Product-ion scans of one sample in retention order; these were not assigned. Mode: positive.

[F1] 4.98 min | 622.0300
127.0324 : 3; 127.9902 : 3; 204.0717 : 3; 208.0757 : 5; 227.9211 : 3; 228.9169 : 5; 229.9211 : 6; 248.9145 : 6; 269.9423 : 4; 287.9444 : 4; 289.9466 : 6; 290.9193 : 3; 299.0627 : 3; 329.9669 : 3; 331.9607 : 5; 334.9519 : 3; 353.9609 : 3; 360.2389 : 3; 367.0782 : 16; 393.9677 : 3; 395.1123 : 6; 397.0870 : 3; 477.9837 : 4; 519.9963 : 3; 524.2099 : 3; 540.0009 : 7; 558.0215 : 5; 622.0286 : 100

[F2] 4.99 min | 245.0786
114.9930 : 8; 129.0746 : 6; 131.0477 : 12; 135.9678 : 9; 155.0256 : 7; 159.0441 : 13; 160.0469 : 6; 163.0573 : 8; 167.0349 : 5; 167.1035 : 5; 173.0507 : 7; 177.0561 : 15; 185.0558 : 7; 186.0674 : 6; 188.0477 : 8; 189.0549 : 100; 190.0616 : 43; 196.0572 : 7; 201.0763 : 7; 212.0907 : 7; 213.0449 : 3; 228.2269 : 8; 229.0564 : 4; 229.0842 : 22; 230.0517 : 4; 245.0812 : 96

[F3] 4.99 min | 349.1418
82.9800 : 4; 98.9760 : 4; 123.0416 : 7; 149.0410 : 6; 151.0736 : 5; 171.0364 : 6; 173.0653 : 6; 173.1187 : 7; 185.1019 : 7; 186.0537 : 9; 211.0019 : 6; 213.0545 : 7; 213.0831 : 5; 214.0582 : 6; 235.1154 : 6; 237.1301 : 6; 269.0835 : 5; 287.0843 : 4; 289.1044 : 5; 293.1925 : 5; 301.0969 : 5; 314.0668 : 8; 315.0505 : 5; 315.0667 : 6; 332.0912 : 6; 347.0997 : 7; 347.2215 : 5; 349.1428 : 100

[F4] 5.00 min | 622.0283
117.0975 : 3; 127.0443 : 3; 153.0170 : 5; 170.9710 : 3; 223.9336 : 4; 227.9128 : 3; 230.0928 : 3; 245.9384 : 9; 247.9320 : 5; 289.9397 : 5; 308.9374 : 4; 309.9554 : 5; 351.9564 : 4; 361.6960 : 3; 367.0796 : 15; 394.3110 : 4; 395.1083 : 11; 396.1167 : 4; 411.9818 : 4; 413.9792 : 3; 415.9651 : 6; 423.1611 : 4; 455.9849 : 8; 461.2794 : 3; 476.9974 : 5; 477.9883 : 9; 539.9995 : 4; 622.0297 : 100

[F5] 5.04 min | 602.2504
89.1081 : 5; 145.0266 : 2; 177.0548 : 23; 243.1736 : 6; 248.1291 : 2; 265.1537 : 11; 267.0523 : 2; 268.0536 : 2; 268.0970 : 3; 270.0385 : 3; 283.0488 : 2; 292.0931 : 3; 310.1068 : 12; 311.1123 : 3; 324.0948 : 4; 324.1217 : 5; 325.1295 : 3; 338.1017 : 14; 339.1057 : 4; 345.2423 : 16; 346.2429 : 4; 349.1352 : 3; 353.1071 : 3; 458.1358 : 2; 488.1771 : 2; 514.1529 : 4; 515.1569 : 3; 602.2509 : 100

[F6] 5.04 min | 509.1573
95.0445 : 3; 148.0854 : 3; 194.0519 : 2; 220.9680 : 3; 231.0464 : 4; 246.1527 : 2; 251.0697 : 56; 259.0938 : 3; 269.0818 : 6; 277.1508 : 3; 279.1282 : 3; 281.0797 : 100; 282.0503 : 3; 282.0845 : 7; 294.7891 : 3; 299.0966 : 11; 313.0721 : 2; 323.2148 : 2; 339.6593 : 3; 341.1960 : 3; 343.2108 : 2; 456.2293 : 3; 468.2889 : 3; 489.3365 : 3; 491.1485 : 2; 493.2547 : 3; 506.1747 : 2; 506.2556 : 3

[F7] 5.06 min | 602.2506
81.0310 : 3; 125.0571 : 6; 145.0295 : 2; 177.0555 : 10; 201.0575 : 1; 242.0521 : 2; 243.1717 : 5; 248.1312 : 1; 265.1577 : 6; 268.0934 : 2; 280.0565 : 2; 281.0772 : 2; 283.0481 : 2; 292.0956 : 3; 308.0500 : 2; 310.1054 : 11; 324.0802 : 2; 324.1279 : 2; 327.1638 : 3; 338.1024 : 12; 339.1054 : 5; 345.0952 : 2; 345.2402 : 15; 346.2394 : 3; 349.1413 : 3; 488.1702 : 2; 514.1509 : 3; 602.2498 : 100

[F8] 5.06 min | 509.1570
163.1107 : 2; 165.0887 : 2; 173.0069 : 2; 237.9507 : 2; 241.2260 : 2; 244.0547 : 2; 251.0665 : 44; 252.0664 : 3; 263.0004 : 2; 265.0875 : 2; 269.0789 : 9; 281.0783 : 100; 282.0837 : 16; 283.0886 : 4; 286.0625 : 2; 299.0377 : 2; 299.0862 : 20; 299.1974 : 2; 300.0930 : 2; 322.1842 : 2; 385.1135 : 2; 393.4844 : 2; 395.1152 : 3; 399.1700 : 2; 400.2248 : 2; 415.1023 : 2; 492.7339 : 2; 507.2742 : 2

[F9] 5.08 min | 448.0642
88.0750 : 2; 136.0216 : 3; 160.0195 : 1; 165.9788 : 8; 193.9698 : 1; 194.0099 : 100; 195.0129 : 14; 196.0056 : 10; 255.0682 : 2; 272.0587 : 1; 281.0783 : 54; 282.0804 : 5; 283.0749 : 6; 448.0653 : 31

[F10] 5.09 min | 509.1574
156.0762 : 3; 177.1135 : 4; 221.1352 : 4; 251.0674 : 58; 252.0721 : 4; 252.1018 : 3; 253.1433 : 4; 259.1008 : 3; 260.0935 : 3; 269.0784 : 4; 270.0800 : 6; 281.0212 : 5; 281.0800 : 100; 282.0821 : 11; 285.0488 : 4; 299.0905 : 17; 330.1279 : 3; 339.0975 : 3; 347.0274 : 3; 349.1084 : 4; 378.0832 : 3; 383.0480 : 5; 383.6639 : 4; 383.7180 : 3; 401.1069 : 5; 419.0793 : 3; 464.1209 : 4; 467.1463 : 3

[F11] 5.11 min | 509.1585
121.1010 : 4; 177.0524 : 4; 229.0866 : 6; 237.0451 : 5; 242.8794 : 3; 249.0628 : 3; 251.0694 : 60; 251.1315 : 4; 253.1394 : 5; 279.1626 : 3; 281.0800 : 100; 282.0835 : 11; 283.0839 : 6; 287.0478 : 3; 288.0276 : 4; 299.0956 : 15; 325.1234 : 3; 331.1582 : 4; 339.1226 : 4; 374.1875 : 3; 386.1154 : 8; 392.1246 : 4; 393.1634 : 4; 425.1220 : 3; 448.1702 : 4; 457.2730 : 5; 464.1562 : 4; 507.2132 : 4

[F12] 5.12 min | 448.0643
88.0745 : 2; 107.0864 : 2; 114.0891 : 1; 136.0218 : 3; 165.9790 : 6; 179.0259 : 1; 185.1382 : 1; 194.0094 : 100; 195.0120 : 7; 196.0064 : 4; 217.0515 : 2; 217.1240 : 2; 231.0756 : 2; 266.0708 : 1; 281.0288 : 2; 281.0783 : 29; 282.0805 : 6; 283.0348 : 1; 283.0695 : 3; 305.1625 : 1; 331.0627 : 1; 341.2437 : 1; 345.6622 : 1; 394.1793 : 1; 419.1080 : 2; 438.1170 : 1; 446.1310 : 2; 448.0591 : 14

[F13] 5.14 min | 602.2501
81.0302 : 7; 125.0582 : 6; 145.0259 : 10; 177.0554 : 11; 223.1108 : 5; 227.1646 : 5; 232.1312 : 5; 243.1712 : 29; 244.1749 : 6; 265.1554 : 10; 271.1008 : 6; 281.0811 : 5; 302.0671 : 5; 324.0838 : 8; 327.1581 : 7; 338.1071 : 10; 345.2411 : 68; 346.2424 : 13; 349.1530 : 6; 366.0562 : 6; 447.0888 : 6; 483.3167 : 5; 489.2090 : 6; 514.1499 : 12; 585.3522 : 6; 586.3334 : 6; 591.1324 : 5; 602.2495 : 100

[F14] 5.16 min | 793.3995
113.0256 : 15; 136.0766 : 16; 197.1342 : 15; 201.0116 : 18; 203.0688 : 15; 219.0163 : 19; 227.1732 : 15; 228.1859 : 15; 231.1422 : 20; 254.0327 : 15; 279.2087 : 18; 281.0776 : 30; 307.2090 : 15; 335.1942 : 21; 354.1086 : 36; 369.2831 : 100; 370.2800 : 24; 387.2919 : 24; 395.2651 : 48; 396.2578 : 15; 537.2133 : 20; 538.2154 : 18; 553.1924 : 16; 591.0463 : 15; 735.7292 : 17; 790.3237 : 18; 791.3396 : 23; 791.4094 : 19

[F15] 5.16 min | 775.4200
86.0957 : 42; 107.0485 : 40; 135.0454 : 58; 152.1058 : 54; 155.0841 : 43; 162.0525 : 57; 173.0927 : 40; 176.0790 : 47; 179.1385 : 41; 214.1036 : 51; 219.0658 : 64; 222.0785 : 42; 259.0972 : 49; 272.0549 : 100; 289.1848 : 44; 296.0983 : 40; 311.2183 : 40; 313.2682 : 49; 337.1049 : 66; 427.1700 : 79; 527.3684 : 56; 551.3150 : 57; 591.6253 : 44; 610.1712 : 49; 649.1472 : 43; 693.9776 : 45; 694.0118 : 43; 772.2652 : 59

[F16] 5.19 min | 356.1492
81.0711 : 4; 145.0635 : 5; 201.0550 : 4; 227.0657 : 8; 240.0663 : 8; 241.0712 : 6; 242.0764 : 7; 256.0549 : 6; 258.0747 : 9; 264.1147 : 3; 267.0523 : 4; 268.0570 : 8; 270.0777 : 67; 271.0829 : 15; 272.0820 : 5; 282.0790 : 5; 285.1005 : 16; 306.1136 : 5; 308.0934 : 14; 309.0906 : 5; 323.1141 : 5; 324.1197 : 6; 331.0534 : 4; 338.1440 : 16; 339.1429 : 9; 354.1397 : 7; 354.2696 : 5; 356.1467 : 100

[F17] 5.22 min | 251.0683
99.0789 : 10; 172.0119 : 11; 173.0406 : 7; 179.0657 : 11; 194.0180 : 13; 195.0613 : 13; 205.7927 : 8; 206.0388 : 13; 206.0978 : 15; 210.0105 : 16; 214.0678 : 18; 216.9899 : 15; 225.0367 : 19; 227.0795 : 21; 240.9647 : 10; 241.1149 : 17; 242.0427 : 29; 243.0504 : 11; 243.0810 : 11; 251.0707 : 100

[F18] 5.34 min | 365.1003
86.0771 : 19; 107.0860 : 11; 135.0794 : 13; 154.0263 : 15; 158.9666 : 13; 163.0704 : 13; 167.0832 : 21; 193.1291 : 16; 197.0453 : 22; 203.1852 : 10; 210.1463 : 15; 229.1139 : 17; 235.1347 : 10; 237.1128 : 12; 286.0925 : 11; 303.0540 : 22; 304.1378 : 13; 306.1089 : 15; 331.2776 : 11; 335.0501 : 35; 338.0661 : 15; 339.2103 : 16; 341.0786 : 13; 347.2001 : 14; 352.0259 : 17; 363.1328 : 17; 363.2372 : 14; 365.1048 : 100

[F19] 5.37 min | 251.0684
109.1047 : 6; 121.1014 : 10; 124.9881 : 8; 127.0060 : 6; 165.0949 : 7; 179.0678 : 8; 195.0992 : 4; 206.0507 : 12; 216.0403 : 8; 217.0846 : 6; 220.0378 : 8; 229.0901 : 8; 241.1051 : 11; 249.1809 : 10; 251.0697 : 100

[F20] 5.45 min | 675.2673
179.0332 : 10; 325.1547 : 10; 349.1416 : 22; 392.1858 : 9; 426.1601 : 9; 453.1588 : 10; 468.1840 : 9; 483.1670 : 17; 496.1718 : 13; 497.1832 : 63; 498.1866 : 31; 499.1821 : 21; 524.1752 : 8; 525.1783 : 12; 528.2045 : 8; 556.1973 : 100; 557.2016 : 37; 558.1902 : 27; 573.2284 : 10; 605.2546 : 8; 629.2325 : 57; 630.2231 : 37; 631.2272 : 24; 647.2148 : 10; 671.3313 : 8; 673.3021 : 9; 673.4073 : 10; 675.2587 : 50

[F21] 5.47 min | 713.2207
171.1223 : 1; 281.1293 : 1; 425.0836 : 23; 426.0876 : 5; 427.0959 : 3; 440.1080 : 11; 441.1145 : 4; 455.0273 : 1; 455.1326 : 100; 456.1369 : 24; 457.1381 : 4; 473.1446 : 1; 569.0435 : 1; 709.4012 : 1; 710.3842 : 1

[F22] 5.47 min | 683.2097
312.0956 : 1; 425.0845 : 25; 426.0904 : 5; 427.0909 : 2; 440.1081 : 13; 441.1077 : 4; 454.4510 : 1; 455.1320 : 100; 456.1348 : 22; 457.1353 : 5; 473.1484 : 1

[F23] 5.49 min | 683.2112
145.1030 : 1; 249.1602 : 1; 367.0374 : 1; 383.1275 : 1; 397.0838 : 3; 425.0851 : 31; 426.0886 : 5; 427.1067 : 1; 440.1051 : 19; 441.1089 : 4; 455.0514 : 1; 455.1310 : 100; 456.0448 : 1; 456.0768 : 1; 456.1355 : 26; 457.1411 : 3; 458.1524 : 1; 473.1380 : 2

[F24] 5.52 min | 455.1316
104.1049 : 7; 135.0014 : 7; 150.0622 : 7; 161.9953 : 7; 187.0363 : 7; 188.0929 : 7; 189.0545 : 7; 189.1665 : 10; 191.1479 : 7; 197.1066 : 7; 208.9579 : 9; 214.0608 : 7; 219.0629 : 13; 229.0862 : 100; 230.0849 : 20; 261.0264 : 7; 266.1956 : 8; 281.0738 : 8; 299.1170 : 7; 382.0953 : 7; 391.0331 : 7; 395.1559 : 8; 411.0919 : 8; 425.0825 : 22; 429.0730 : 7; 452.7284 : 8; 453.2015 : 11; 455.1283 : 68

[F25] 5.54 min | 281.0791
94.0714 : 5; 118.0742 : 4; 146.1125 : 6; 166.0804 : 6; 175.1124 : 6; 180.0910 : 8; 200.0757 : 3; 202.0563 : 9; 211.1074 : 5; 213.0592 : 6; 217.9804 : 5; 227.9834 : 8; 239.1277 : 4; 249.0738 : 9; 257.0506 : 6; 259.0449 : 2; 260.7853 : 2; 269.1173 : 7; 279.1886 : 7; 281.0812 : 100

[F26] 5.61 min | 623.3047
135.0348 : 4; 162.0895 : 4; 212.9142 : 7; 214.0508 : 4; 227.9211 : 6; 228.9080 : 4; 269.9853 : 4; 274.0844 : 4; 296.2647 : 5; 311.9579 : 5; 323.1455 : 100; 324.1477 : 13; 331.9586 : 4; 381.0932 : 32; 395.0951 : 4; 397.0913 : 65; 398.0953 : 7; 405.1291 : 6; 413.9790 : 9; 415.0982 : 6; 455.9868 : 6; 456.0819 : 4; 458.0874 : 4; 477.9892 : 8; 515.1772 : 4; 540.0114 : 9; 616.7569 : 4; 621.4054 : 4

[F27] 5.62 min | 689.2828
333.2102 : 7; 469.1484 : 8; 469.1873 : 13; 472.1760 : 7; 482.1826 : 15; 483.1628 : 10; 484.1622 : 8; 495.1641 : 10; 496.1834 : 15; 497.1848 : 38; 498.1879 : 41; 499.1852 : 11; 500.1871 : 7; 524.1786 : 15; 525.1681 : 8; 569.2029 : 15; 570.2098 : 38; 571.2126 : 28; 572.2151 : 17; 589.2216 : 9; 597.2114 : 8; 643.2395 : 100; 644.2415 : 50; 645.2405 : 29; 646.2470 : 12; 661.2436 : 8; 662.2457 : 8; 689.2869 : 46

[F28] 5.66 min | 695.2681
323.1471 : 100; 324.1515 : 19; 325.1536 : 3; 365.0618 : 18; 366.0657 : 3; 380.0879 : 7; 395.1104 : 62; 396.1131 : 13; 397.1161 : 3; 441.1134 : 3

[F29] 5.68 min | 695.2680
323.1472 : 100; 324.1503 : 17; 325.1559 : 2; 365.0634 : 16; 366.0658 : 5; 380.0885 : 9; 381.0922 : 2; 395.1113 : 61; 396.1133 : 15; 397.1159 : 2; 441.1200 : 2

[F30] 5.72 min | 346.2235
81.0319 : 26; 118.9930 : 24; 125.0603 : 76; 135.0440 : 22; 179.1466 : 26; 181.0156 : 33; 190.0492 : 32; 227.0364 : 24; 241.1413 : 25; 243.1697 : 100; 258.0447 : 24; 262.8755 : 22; 267.0641 : 26; 269.0444 : 38; 274.8793 : 25; 277.2113 : 22; 280.0351 : 24; 283.0139 : 29; 284.0641 : 44; 284.9890 : 29; 287.0555 : 54; 289.0706 : 27; 308.0390 : 25; 309.1057 : 24; 310.0764 : 24; 331.0777 : 29; 343.0321 : 34; 346.2245 : 28

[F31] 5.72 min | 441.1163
133.1013 : 9; 142.0276 : 7; 147.1192 : 7; 153.0197 : 16; 196.0690 : 8; 196.8577 : 6; 219.0676 : 6; 229.0915 : 7; 255.1151 : 7; 259.0903 : 10; 268.0721 : 8; 282.1018 : 6; 291.0647 : 9; 329.0873 : 7; 338.1177 : 6; 343.0137 : 7; 365.1419 : 43; 384.0179 : 7; 405.3321 : 6; 411.0674 : 12; 413.3478 : 6; 415.1978 : 6; 419.2096 : 7; 421.0913 : 6; 438.1974 : 11; 439.1916 : 22; 439.2798 : 7; 441.1200 : 100

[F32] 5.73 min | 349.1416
79.0557 : 6; 80.9455 : 6; 109.0984 : 7; 119.0864 : 15; 123.1194 : 7; 133.0884 : 7; 135.0820 : 7; 177.0554 : 12; 177.0923 : 7; 181.0532 : 9; 207.0628 : 7; 225.0593 : 7; 229.0826 : 10; 254.9494 : 8; 259.0992 : 7; 272.0737 : 8; 272.8573 : 7; 275.1966 : 7; 292.1656 : 9; 295.0075 : 9; 307.0770 : 7; 311.0620 : 8; 311.1248 : 11; 332.1601 : 7; 341.0989 : 7; 342.1026 : 7; 347.1963 : 10; 349.1400 : 100

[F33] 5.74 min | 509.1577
150.0905 : 4; 155.0897 : 4; 251.0668 : 42; 251.1328 : 5; 252.0750 : 5; 259.1264 : 4; 261.0978 : 4; 269.0843 : 14; 271.0072 : 4; 271.1101 : 4; 277.1284 : 4; 281.0791 : 100; 282.0844 : 20; 283.0773 : 5; 294.1364 : 4; 299.0927 : 19; 323.0940 : 4; 327.1657 : 4; 380.0881 : 4; 386.1070 : 4; 401.1178 : 5; 407.1119 : 4; 407.1584 : 5; 411.0168 : 4; 431.1537 : 5; 469.1431 : 4; 506.2178 : 9; 507.2882 : 5

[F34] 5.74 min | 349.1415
82.9442 : 3; 112.9949 : 4; 131.0842 : 3; 135.1180 : 3; 141.0902 : 4; 159.1151 : 4; 170.0693 : 3; 173.1225 : 5; 179.1478 : 3; 211.1568 : 3; 213.0620 : 3; 229.0876 : 7; 237.1484 : 3; 250.9833 : 3; 259.0974 : 4; 268.0356 : 4; 275.2012 : 11; 295.0838 : 3; 297.2233 : 4; 307.0504 : 3; 323.1064 : 5; 324.1111 : 4; 325.9433 : 3; 347.0511 : 7; 347.1067 : 6; 347.1842 : 5; 347.2554 : 8; 349.1413 : 100

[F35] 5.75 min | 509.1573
86.8740 : 2; 177.1090 : 2; 199.0973 : 2; 203.1830 : 3; 205.1245 : 3; 205.1910 : 2; 243.0313 : 2; 250.0903 : 3; 251.0682 : 38; 252.0705 : 7; 253.1516 : 3; 259.0961 : 2; 264.1074 : 2; 265.0847 : 4; 269.0781 : 9; 281.0797 : 100; 282.0816 : 17; 293.0124 : 3; 299.0918 : 7; 349.1792 : 3; 361.0977 : 2; 408.0828 : 3; 426.1626 : 2; 439.1175 : 3; 475.4953 : 2; 490.9802 : 3; 507.2086 : 6; 507.3392 : 3

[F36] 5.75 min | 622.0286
186.9567 : 4; 217.0972 : 4; 245.9308 : 4; 246.9234 : 5; 254.9308 : 4; 268.9237 : 4; 286.9344 : 5; 287.9470 : 7; 300.9709 : 5; 305.0818 : 4; 322.2143 : 4; 323.1443 : 24; 324.1405 : 6; 359.1155 : 5; 366.2043 : 4; 377.0929 : 5; 381.1040 : 5; 394.4860 : 4; 414.0080 : 4; 437.2435 : 5; 455.9888 : 6; 491.5909 : 4; 539.9739 : 7; 540.0148 : 5; 619.2883 : 4; 620.2690 : 5; 620.3040 : 5; 622.0315 : 100

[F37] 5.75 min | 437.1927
95.0431 : 51; 121.0640 : 54; 123.0410 : 66; 135.0096 : 54; 143.0889 : 82; 151.0737 : 71; 153.0170 : 74; 154.0143 : 51; 161.1215 : 68; 163.0407 : 60; 207.0680 : 56; 219.0065 : 53; 219.0649 : 78; 229.0439 : 66; 236.0605 : 72; 247.0818 : 71; 256.8983 : 57; 296.2070 : 68; 309.0749 : 66; 332.0221 : 72; 349.1047 : 74; 375.0854 : 54; 375.2604 : 56; 377.1061 : 100; 397.0919 : 60; 411.0669 : 88; 414.1112 : 59; 421.1602 : 78

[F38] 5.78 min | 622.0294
267.9425 : 1; 323.1479 : 100; 324.1516 : 17; 325.1542 : 2; 622.0276 : 15

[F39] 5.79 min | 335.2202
123.1205 : 9; 149.0128 : 7; 149.0547 : 6; 191.1854 : 5; 196.8797 : 7; 200.0678 : 5; 200.9689 : 7; 207.0627 : 6; 213.0519 : 8; 216.9462 : 7; 229.0790 : 7; 229.1911 : 6; 237.0787 : 5; 245.1194 : 10; 259.0946 : 8; 278.0706 : 5; 285.0359 : 5; 287.0208 : 6; 294.1500 : 6; 302.0967 : 6; 310.1046 : 9; 311.0662 : 17; 316.1792 : 8; 318.2104 : 7; 324.0739 : 6; 331.2184 : 6; 333.2044 : 62; 335.2243 : 100

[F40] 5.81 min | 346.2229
81.0309 : 100; 84.0817 : 29; 93.0685 : 26; 125.0564 : 69; 150.0984 : 27; 155.1062 : 29; 168.1149 : 30; 220.0033 : 31; 221.0767 : 27; 229.0835 : 52; 243.1710 : 32; 245.0819 : 42; 259.0972 : 33; 269.0396 : 31; 270.9864 : 33; 281.9322 : 27; 282.0758 : 25; 284.2043 : 29; 295.1555 : 27; 310.2740 : 27; 312.0645 : 82; 313.1066 : 30; 314.1648 : 28; 316.0555 : 30; 323.0219 : 33; 328.2736 : 36; 344.1051 : 38; 344.1529 : 26

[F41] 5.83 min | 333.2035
97.0651 : 9; 109.1005 : 9; 121.0993 : 9; 125.0940 : 7; 135.1151 : 9; 195.0654 : 10; 216.0795 : 13; 223.0934 : 6; 225.0354 : 8; 259.0709 : 7; 261.1905 : 7; 270.9673 : 11; 281.0808 : 9; 284.9363 : 10; 285.0573 : 9; 288.9311 : 10; 290.8414 : 10; 296.2990 : 10; 297.3086 : 7; 299.0918 : 18; 307.0842 : 10; 309.0689 : 19; 311.0840 : 7; 313.2172 : 7; 315.2324 : 7; 320.0536 : 12; 331.3521 : 9; 333.1995 : 100

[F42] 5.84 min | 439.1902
98.9740 : 4; 131.0043 : 6; 147.0263 : 7; 156.0358 : 15; 165.0184 : 52; 166.0262 : 7; 177.0885 : 6; 189.0806 : 5; 201.0094 : 6; 217.0310 : 6; 228.0580 : 20; 231.1851 : 6; 237.0640 : 9; 277.1386 : 14; 279.0348 : 7; 317.1824 : 4; 335.1938 : 5; 348.0206 : 8; 355.1563 : 6; 358.1622 : 44; 358.6639 : 17; 365.1028 : 5; 367.1158 : 27; 378.0602 : 7; 385.1238 : 16; 402.0925 : 4; 423.1921 : 13; 439.1895 : 100

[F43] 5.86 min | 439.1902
93.0680 : 13; 109.1000 : 9; 115.0748 : 13; 123.0374 : 9; 149.0123 : 12; 165.0180 : 100; 166.0193 : 18; 192.0439 : 10; 203.1062 : 14; 219.0682 : 25; 221.0876 : 13; 222.0905 : 10; 229.0914 : 15; 254.0550 : 8; 267.1097 : 9; 358.1626 : 33; 358.6639 : 14; 367.1152 : 44; 368.1224 : 8; 374.1740 : 11; 385.1253 : 52; 411.0667 : 19; 411.8282 : 11; 414.0495 : 9; 414.0854 : 9; 423.1764 : 55; 427.1232 : 11; 439.1909 : 36

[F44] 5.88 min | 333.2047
81.0295 : 10; 106.0236 : 10; 115.0757 : 9; 123.1153 : 7; 135.0011 : 11; 149.0451 : 7; 155.1048 : 8; 157.1241 : 14; 162.0757 : 7; 175.0451 : 8; 196.0651 : 8; 212.9954 : 11; 229.0931 : 11; 259.0952 : 14; 295.1033 : 9; 297.0343 : 8; 297.2409 : 11; 299.1708 : 10; 301.0562 : 8; 304.9518 : 13; 308.2933 : 7; 311.0695 : 7; 320.1156 : 7; 325.0906 : 12; 330.1063 : 8; 331.1262 : 12; 331.1941 : 10; 333.2007 : 100

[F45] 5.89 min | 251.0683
81.0695 : 12; 84.0453 : 11; 128.9513 : 7; 149.0552 : 11; 154.0273 : 9; 166.9376 : 8; 188.0234 : 13; 208.9727 : 8; 219.0026 : 13; 219.0955 : 10; 225.0446 : 12; 228.9162 : 8; 229.0826 : 15; 234.0257 : 19; 249.0365 : 10; 249.1846 : 13; 251.0664 : 100

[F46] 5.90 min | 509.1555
95.0867 : 4; 123.1166 : 5; 138.1027 : 4; 155.1061 : 3; 165.0873 : 3; 168.0914 : 4; 205.0479 : 3; 213.0507 : 4; 229.0819 : 7; 235.0530 : 3; 239.0418 : 3; 250.1861 : 3; 250.9995 : 3; 251.0697 : 42; 252.0779 : 3; 253.1080 : 3; 259.0981 : 4; 265.1782 : 4; 269.0820 : 13; 278.2083 : 3; 281.0786 : 100; 282.0884 : 18; 299.0869 : 11; 329.1658 : 4; 411.0093 : 3; 467.1472 : 5; 506.2848 : 5; 507.2926 : 5

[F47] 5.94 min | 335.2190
75.0011 : 3; 123.1141 : 3; 137.0549 : 4; 161.0610 : 6; 175.1198 : 5; 177.0906 : 3; 184.0454 : 3; 185.1910 : 3; 187.8507 : 5; 190.9614 : 3; 201.0897 : 3; 203.0984 : 4; 218.9976 : 4; 228.9001 : 3; 238.0179 : 3; 247.1262 : 3; 254.1119 : 3; 267.0559 : 3; 272.0943 : 3; 290.0783 : 6; 292.0623 : 3; 306.0114 : 3; 310.1078 : 8; 314.0566 : 3; 326.0759 : 5; 333.1176 : 3; 333.2039 : 13; 335.2186 : 100

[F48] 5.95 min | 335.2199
102.0928 : 9; 111.0780 : 11; 111.1131 : 7; 149.0235 : 9; 152.0511 : 6; 167.0369 : 7; 203.1852 : 10; 205.0024 : 6; 210.9942 : 7; 213.0535 : 7; 213.0773 : 9; 224.0707 : 10; 243.0800 : 6; 247.0005 : 11; 251.0872 : 6; 254.9995 : 9; 263.0002 : 7; 275.0853 : 7; 276.0329 : 9; 283.0650 : 6; 288.1209 : 9; 293.0589 : 8; 306.0327 : 6; 310.0798 : 7; 310.1148 : 10; 311.0649 : 7; 333.1956 : 25; 335.2196 : 100

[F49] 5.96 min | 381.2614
77.8929 : 2; 147.1138 : 3; 163.0388 : 3; 169.0911 : 2; 191.1394 : 2; 198.1438 : 3; 205.1204 : 3; 208.1060 : 2; 215.1065 : 2; 225.0923 : 2; 229.0823 : 3; 230.0883 : 4; 233.0647 : 3; 247.0357 : 2; 257.0778 : 5; 266.0692 : 2; 271.0906 : 3; 279.1249 : 2; 313.1437 : 17; 319.8374 : 2; 331.0091 : 3; 337.0405 : 3; 339.0770 : 3; 347.2615 : 2; 353.2203 : 2; 365.0940 : 6; 379.2437 : 5; 381.2628 : 100

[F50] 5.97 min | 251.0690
163.0686 : 6; 168.9394 : 5; 190.0117 : 11; 195.0717 : 17; 203.0234 : 8; 209.0283 : 6; 221.0743 : 10; 222.9974 : 5; 233.2118 : 8; 235.1380 : 7; 251.0673 : 100

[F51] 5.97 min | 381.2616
95.0489 : 3; 123.0405 : 5; 129.0725 : 3; 137.0542 : 3; 181.0130 : 3; 183.0837 : 3; 187.0657 : 3; 217.0827 : 3; 229.0847 : 3; 235.1004 : 4; 243.0975 : 4; 256.1051 : 3; 257.0624 : 4; 259.0950 : 5; 269.0813 : 5; 269.1674 : 4; 274.0740 : 3; 289.2333 : 3; 313.1416 : 15; 314.1484 : 4; 323.1328 : 4; 338.1264 : 5; 360.7128 : 3; 365.1077 : 3; 365.2762 : 3; 371.1109 : 3; 379.2521 : 8; 381.2613 : 100

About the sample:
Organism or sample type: Citrus sinensis
MS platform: maXis 4G
Preparation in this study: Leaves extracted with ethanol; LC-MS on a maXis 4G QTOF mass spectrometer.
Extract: ethanol
Material: leaf
Method: maXis 4G LC-MS
Dataset: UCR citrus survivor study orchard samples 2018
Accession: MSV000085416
